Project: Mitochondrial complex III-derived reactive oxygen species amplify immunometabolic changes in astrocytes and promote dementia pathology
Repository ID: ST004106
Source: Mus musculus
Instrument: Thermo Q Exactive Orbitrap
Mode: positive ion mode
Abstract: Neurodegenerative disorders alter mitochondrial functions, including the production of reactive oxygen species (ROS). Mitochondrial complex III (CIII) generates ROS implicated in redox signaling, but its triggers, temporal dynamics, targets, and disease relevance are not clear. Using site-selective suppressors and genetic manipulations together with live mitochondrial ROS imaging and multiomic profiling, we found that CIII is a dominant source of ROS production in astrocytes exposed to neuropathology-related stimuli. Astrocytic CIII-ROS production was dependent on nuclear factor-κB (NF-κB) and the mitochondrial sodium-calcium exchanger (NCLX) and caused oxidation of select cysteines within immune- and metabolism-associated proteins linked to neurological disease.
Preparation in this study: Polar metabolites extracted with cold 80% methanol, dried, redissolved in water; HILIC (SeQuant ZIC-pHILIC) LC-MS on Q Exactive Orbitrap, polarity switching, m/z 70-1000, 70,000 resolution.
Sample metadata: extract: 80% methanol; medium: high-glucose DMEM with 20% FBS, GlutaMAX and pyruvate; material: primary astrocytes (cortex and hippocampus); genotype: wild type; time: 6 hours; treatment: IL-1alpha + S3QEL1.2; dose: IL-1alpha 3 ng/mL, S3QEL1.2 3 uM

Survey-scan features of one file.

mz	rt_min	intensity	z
600.756	12.85	3.1e4	-
176.092	12.85	3.1e4	-
816.683	12.85	2.7e4	-
460.823	12.87	3.2e5	-
358.875	12.87	2.5e5	-
416.872	12.87	1.8e5	-
338.901	12.87	8.8e4	-
265.056	12.87	8.1e4	-
367.134	12.87	7.4e4	-
498.808	12.87	6.2e4	-
158.922	12.87	5.7e4	-
456.840	12.87	4.9e4	-
290.063	12.87	4.7e4	-
482.806	12.87	4.6e4	-
237.015	12.87	3.7e4	-
276.155	12.87	3.4e4	-
436.879	12.87	3.1e4	-
139.988	12.87	2.7e4	-
273.036	12.89	3.4e5	-
240.925	12.89	2.1e5	-
313.029	12.89	1.4e5	-
330.072	12.89	9.9e4	-
118.082	12.89	5.3e4	-
993.104	12.89	5.1e4	-
476.798	12.89	4.3e4	-
308.076	12.89	3.9e4	-
554.817	12.89	3.7e4	-
410.122	12.89	3.3e4	-
282.924	12.89	3.2e4	-
993.906	12.91	1.5e5	-
380.112	12.91	8.9e4	-
262.906	12.93	1.1e5	-
460.866	12.93	3.4e4	-
558.802	12.93	3.2e4	-
291.047	12.96	1.1e5	-
118.082	12.96	5.3e4	-
562.815	12.96	5.2e4	-
360.883	12.96	3.0e4	-
274.040	12.96	2.8e4	-
427.095	12.98	2.3e5	1
